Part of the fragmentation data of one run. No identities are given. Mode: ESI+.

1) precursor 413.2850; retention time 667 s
73.049, 11%; 83.088, 16%;
85.101, 15%; 97.103, 20%;
111.117, 12%; 123.116, 14%;
171.005, 12%; 189.018, 17%;
266.996, 10%; 301.143, 100%;
311.293, 21%; 326.963, 36%;
327.969, 11%; 355.078, 13%;
371.165, 40%; 372.163, 17%;
377.380, 10%; 394.353, 17%;
397.354, 27%; 399.324, 13%

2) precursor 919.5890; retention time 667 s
503.244, 8%; 578.287, 24%;
579.291, 10%; 591.259, 36%;
592.263, 17%; 609.266, 5%;
622.278, 33%; 623.278, 15%;
641.262, 7%; 677.297, 7%;
883.536, 5%; 884.537, 6%;
885.548, 5%; 901.546, 100%;
902.549, 83%; 903.555, 29%;
904.556, 9%

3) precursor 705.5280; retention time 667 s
453.221, 15%; 495.263, 8%;
496.269, 5%; 551.327, 31%;
552.328, 18%; 579.358, 100%;
580.362, 41%; 581.365, 9%;
597.413, 5%; 607.390, 55%;
608.395, 29%; 663.451, 67%;
664.455, 30%; 665.457, 5%

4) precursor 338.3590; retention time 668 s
69.070, 20%; 71.086, 12%;
81.071, 22%; 83.086, 37%;
95.086, 28%; 97.102, 49%;
100.076, 14%; 107.086, 12%;
109.101, 24%; 111.081, 16%;
111.117, 36%; 114.092, 24%;
121.102, 23%; 123.118, 17%;
125.097, 15%; 125.133, 18%;
128.108, 23%; 135.118, 33%;
139.112, 13%; 142.123, 14%;
149.133, 29%; 163.149, 21%;
177.165, 13%; 256.264, 27%;
303.305, 80%; 304.309, 20%;
321.316, 100%; 322.319, 28%

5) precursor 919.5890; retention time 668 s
503.242, 7%; 563.265, 6%;
578.289, 22%; 579.290, 8%;
591.259, 36%; 592.262, 17%;
622.278, 30%; 623.281, 15%;
641.261, 7%; 677.296, 8%;
883.536, 6%; 901.546, 100%;
902.550, 81%; 903.556, 31%;
904.559, 8%

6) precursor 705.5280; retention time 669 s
453.219, 17%; 495.263, 10%;
496.272, 4%; 551.329, 30%;
552.330, 18%; 579.359, 100%;
580.363, 35%; 581.370, 7%;
607.390, 53%; 608.395, 29%;
609.400, 6%; 663.453, 68%;
664.459, 32%

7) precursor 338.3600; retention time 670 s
69.070, 16%; 81.070, 19%;
83.086, 37%; 95.086, 27%;
97.102, 48%; 100.077, 17%;
109.102, 24%; 111.081, 13%;
111.118, 33%; 114.092, 24%;
121.102, 21%; 123.118, 17%;
125.097, 13%; 125.133, 13%;
128.108, 23%; 135.118, 31%;
139.113, 13%; 142.124, 16%;
149.133, 27%; 156.139, 12%;
163.149, 19%; 170.155, 11%;
177.165, 12%; 184.171, 12%;
303.305, 80%; 304.308, 21%;
321.316, 100%; 322.319, 26%

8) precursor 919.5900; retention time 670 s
503.241, 6%; 578.289, 20%;
579.290, 9%; 591.260, 32%;
592.264, 17%; 609.260, 5%;
622.279, 32%; 623.283, 13%;
641.262, 6%; 677.297, 8%;
883.531, 6%; 901.546, 100%;
902.551, 66%; 903.556, 27%;
904.561, 6%

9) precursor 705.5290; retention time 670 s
453.218, 17%; 495.266, 13%;
551.328, 33%; 552.331, 22%;
579.359, 100%; 580.364, 36%;
581.364, 10%; 607.391, 57%;
608.394, 40%; 609.399, 7%;
663.454, 81%; 664.458, 38%;
665.454, 5%

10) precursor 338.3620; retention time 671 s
69.071, 15%; 81.070, 19%;
83.086, 38%; 95.086, 28%;
97.102, 47%; 100.076, 16%;
109.102, 25%; 111.081, 12%;
111.118, 31%; 114.092, 24%;
121.102, 21%; 123.118, 17%;
125.097, 13%; 125.133, 15%;
128.108, 21%; 135.118, 31%;
139.113, 13%; 142.124, 15%;
149.133, 27%; 156.140, 12%;
163.149, 18%; 170.155, 11%;
177.164, 12%; 226.217, 11%;
303.305, 81%; 304.309, 20%;
321.316, 100%; 322.319, 25%

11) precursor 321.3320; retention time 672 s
69.069, 9%; 81.071, 12%;
83.086, 22%; 85.102, 4%;
95.086, 19%; 97.102, 25%;
109.102, 15%; 111.117, 16%;
121.101, 7%; 123.118, 13%;
125.133, 6%; 135.119, 11%;
137.133, 5%; 149.134, 9%;
151.150, 4%; 163.150, 7%;
265.022, 7%; 281.051, 100%;
282.052, 25%; 283.049, 15%;
284.294, 19%; 303.305, 42%;
304.310, 11%

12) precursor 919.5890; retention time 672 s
503.244, 6%; 563.267, 5%;
578.289, 22%; 579.292, 10%;
591.261, 38%; 592.262, 19%;
593.271, 5%; 609.275, 5%;
622.277, 35%; 623.284, 14%;
641.263, 6%; 677.299, 9%;
901.546, 100%; 902.550, 74%;
903.554, 30%; 904.557, 7%

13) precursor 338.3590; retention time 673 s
69.070, 18%; 81.070, 19%;
83.086, 38%; 85.102, 11%;
95.086, 27%; 97.102, 45%;
100.077, 16%; 109.102, 22%;
111.081, 11%; 111.118, 32%;
114.092, 23%; 121.102, 21%;
123.117, 17%; 125.097, 14%;
125.133, 14%; 128.108, 21%;
135.117, 29%; 139.112, 13%;
142.124, 16%; 149.134, 28%;
156.139, 11%; 163.149, 20%;
177.165, 12%; 256.262, 11%;
303.305, 81%; 304.308, 21%;
321.316, 100%; 322.319, 26%

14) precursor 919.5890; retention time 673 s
503.247, 8%; 563.265, 5%;
578.289, 20%; 579.292, 8%;
591.261, 45%; 592.261, 21%;
622.276, 35%; 623.276, 13%;
641.262, 7%; 677.297, 8%;
901.546, 100%; 902.550, 77%;
903.555, 29%; 904.554, 7%

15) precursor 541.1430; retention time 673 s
541.121, 100%; 541.189, 3%;
541.374, 1%

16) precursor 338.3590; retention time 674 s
69.070, 18%; 81.070, 20%;
83.086, 42%; 85.102, 13%;
95.086, 28%; 97.102, 52%;
100.076, 13%; 109.102, 28%;
111.118, 38%; 114.092, 24%;
121.102, 21%; 123.118, 18%;
125.097, 15%; 125.134, 17%;
128.108, 22%; 135.118, 34%;
142.123, 15%; 149.133, 33%;
153.129, 11%; 156.139, 14%;
163.148, 20%; 170.155, 13%;
240.233, 11%; 256.263, 31%;
303.305, 83%; 304.309, 25%;
321.316, 100%; 322.319, 28%

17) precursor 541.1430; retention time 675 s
541.058, 1%; 541.121, 100%;
541.189, 3%; 541.370, 1%;
541.420, 1%

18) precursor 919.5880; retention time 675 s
503.246, 5%; 578.288, 22%;
579.290, 9%; 591.259, 54%;
592.261, 19%; 609.273, 5%;
622.278, 30%; 623.282, 14%;
641.260, 7%; 677.295, 11%;
678.298, 5%; 901.547, 100%;
902.548, 72%; 903.556, 28%;
904.554, 7%

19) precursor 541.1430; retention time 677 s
541.120, 100%; 541.190, 3%

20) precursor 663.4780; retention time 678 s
341.018, 12%; 355.071, 5%;
429.090, 13%; 495.266, 19%;
496.270, 7%; 551.329, 59%;
552.332, 24%; 553.336, 5%;
607.391, 100%; 608.395, 43%;
609.398, 10%

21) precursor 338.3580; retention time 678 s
69.070, 17%; 81.070, 17%;
83.086, 36%; 85.101, 12%;
95.087, 29%; 97.102, 45%;
100.077, 16%; 109.102, 24%;
111.080, 12%; 111.118, 35%;
114.092, 25%; 121.102, 22%;
123.117, 19%; 125.098, 14%;
125.134, 12%; 128.107, 22%;
135.118, 29%; 139.111, 14%;
142.123, 13%; 149.133, 26%;
156.139, 12%; 163.149, 21%;
256.264, 37%; 281.052, 16%;
303.305, 77%; 304.308, 21%;
321.316, 100%; 322.318, 29%

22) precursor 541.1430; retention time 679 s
541.121, 100%; 541.191, 3%;
541.441, 1%

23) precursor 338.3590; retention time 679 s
69.070, 15%; 81.071, 18%;
83.086, 38%; 85.102, 13%;
95.086, 27%; 97.102, 46%;
100.076, 14%; 109.102, 26%;
111.081, 15%; 111.117, 34%;
114.092, 24%; 121.102, 18%;
123.117, 22%; 125.098, 14%;
125.134, 16%; 128.108, 19%;
135.118, 35%; 139.112, 14%;
142.123, 14%; 149.133, 23%;
163.149, 17%; 212.200, 13%;
256.263, 36%; 281.051, 19%;
303.305, 88%; 304.308, 22%;
321.316, 100%; 322.319, 23%

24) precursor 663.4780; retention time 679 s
341.018, 12%; 355.070, 7%;
429.089, 12%; 495.265, 20%;
496.268, 7%; 551.328, 65%;
552.331, 25%; 553.334, 5%;
607.391, 100%; 608.395, 42%;
609.396, 10%

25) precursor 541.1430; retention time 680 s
541.121, 100%; 541.191, 3%;
541.439, 1%

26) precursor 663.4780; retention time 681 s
341.018, 11%; 355.068, 5%;
429.088, 13%; 495.266, 19%;
496.268, 7%; 551.328, 63%;
552.332, 24%; 553.334, 5%;
607.391, 100%; 608.394, 43%;
609.396, 10%

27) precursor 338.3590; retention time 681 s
69.070, 17%; 81.070, 15%;
83.086, 33%; 85.101, 13%;
95.086, 25%; 97.102, 48%;
100.076, 16%; 109.101, 20%;
111.117, 33%; 114.091, 23%;
121.102, 17%; 123.118, 21%;
125.134, 16%; 128.108, 23%;
135.117, 30%; 139.112, 14%;
142.123, 18%; 149.133, 23%;
163.149, 15%; 226.215, 13%;
240.233, 14%; 256.263, 54%;
257.267, 14%; 281.050, 19%;
303.304, 85%; 304.308, 15%;
321.315, 100%; 322.318, 20%

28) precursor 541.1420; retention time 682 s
541.121, 100%; 541.192, 3%;
541.439, 1%

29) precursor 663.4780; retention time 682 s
341.018, 12%; 355.069, 6%;
429.089, 14%; 495.266, 20%;
496.267, 7%; 551.328, 67%;
552.332, 25%; 553.334, 5%;
607.391, 100%; 608.394, 43%;
609.396, 10%

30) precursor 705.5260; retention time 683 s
453.222, 13%; 454.223, 4%;
495.264, 11%; 551.330, 29%;
552.332, 16%; 579.360, 100%;
580.363, 41%; 581.363, 11%;
607.390, 48%; 608.396, 32%;
609.398, 7%; 663.454, 46%;
664.456, 27%; 665.456, 5%

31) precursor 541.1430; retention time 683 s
541.121, 100%; 541.193, 3%;
541.438, 1%

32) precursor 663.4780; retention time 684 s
341.018, 12%; 355.070, 6%;
429.088, 16%; 495.266, 21%;
496.269, 6%; 551.329, 63%;
552.331, 25%; 553.335, 6%;
607.391, 100%; 608.394, 42%;
609.398, 10%

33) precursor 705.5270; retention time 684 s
453.220, 17%; 454.223, 4%;
495.265, 7%; 496.270, 4%;
551.328, 22%; 552.333, 15%;
579.360, 100%; 580.363, 44%;
581.364, 7%; 607.391, 36%;
608.394, 21%; 609.400, 4%;
663.452, 34%; 664.456, 19%

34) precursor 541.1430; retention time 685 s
541.121, 100%; 541.192, 3%;
541.438, 1%

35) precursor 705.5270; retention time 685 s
453.220, 13%; 495.264, 6%;
496.267, 4%; 551.328, 15%;
552.331, 10%; 579.360, 100%;
580.364, 38%; 581.364, 8%;
607.392, 24%; 608.393, 16%;
663.455, 23%; 664.456, 14%

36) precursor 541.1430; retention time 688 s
541.121, 100%; 541.191, 3%;
541.438, 1%

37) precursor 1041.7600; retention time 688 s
1041.637, 1%; 1041.727, 100%;
1041.823, 3%

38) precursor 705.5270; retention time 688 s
453.218, 13%; 551.329, 11%;
552.332, 6%; 579.360, 100%;
580.365, 36%; 581.368, 8%;
607.391, 16%; 608.395, 10%;
609.391, 4%; 663.453, 15%;
664.458, 9%

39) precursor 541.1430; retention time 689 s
540.348, 1%; 541.049, 1%;
541.121, 100%; 541.191, 3%;
541.441, 1%

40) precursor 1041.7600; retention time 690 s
1041.614, 1%; 1041.727, 100%;
1041.826, 2%

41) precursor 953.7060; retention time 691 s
953.570, 1%; 953.673, 100%;
953.770, 2%

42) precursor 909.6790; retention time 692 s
909.552, 1%; 909.647, 100%;
909.740, 3%

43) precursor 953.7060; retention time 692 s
953.507, 1%; 953.572, 1%;
953.674, 100%; 953.773, 2%

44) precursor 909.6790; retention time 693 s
909.546, 1%; 909.648, 100%;
909.745, 2%; 910.055, 1%

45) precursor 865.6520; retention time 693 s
865.529, 1%; 865.622, 100%;
865.715, 2%

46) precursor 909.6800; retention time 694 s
909.545, 1%; 909.648, 100%;
909.745, 2%; 909.906, 1%;
910.052, 1%

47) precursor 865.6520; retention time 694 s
278.880, 89%; 376.855, 100%;
474.829, 95%

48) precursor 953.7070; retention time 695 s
154.129, 24%; 333.128, 25%;
366.893, 82%; 464.871, 100%;
519.415, 27%; 562.850, 34%;
613.489, 28%; 619.707, 30%;
622.701, 28%; 711.339, 28%;
736.553, 34%; 759.383, 24%;
854.444, 29%; 855.390, 36%;
855.427, 39%; 855.485, 67%;
856.485, 27%; 856.588, 27%;
857.479, 85%; 858.496, 40%;
859.404, 26%; 859.461, 52%;
859.519, 26%; 871.450, 25%;
905.532, 29%; 913.482, 27%

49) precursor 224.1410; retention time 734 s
79.055, 10%; 93.070, 36%;
97.969, 7%; 121.066, 32%;
141.958, 5%; 153.911, 5%;
165.055, 100%; 165.912, 10%;
166.059, 11%; 167.912, 16%;
168.949, 5%; 182.960, 4%;
185.905, 8%

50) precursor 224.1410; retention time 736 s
79.055, 10%; 93.071, 27%;
97.970, 8%; 121.066, 23%;
153.912, 4%; 165.056, 100%;
165.913, 9%; 166.059, 9%;
167.910, 10%; 168.947, 5%

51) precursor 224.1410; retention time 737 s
79.055, 8%; 93.070, 34%;
97.970, 6%; 121.065, 34%;
141.958, 5%; 153.911, 5%;
165.055, 100%; 165.912, 8%;
166.059, 11%; 167.913, 15%;
168.948, 4%; 169.908, 5%

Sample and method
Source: Camellia sinensis
Study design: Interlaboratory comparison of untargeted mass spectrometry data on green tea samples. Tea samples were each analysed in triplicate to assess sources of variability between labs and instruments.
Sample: material: green tea
Study: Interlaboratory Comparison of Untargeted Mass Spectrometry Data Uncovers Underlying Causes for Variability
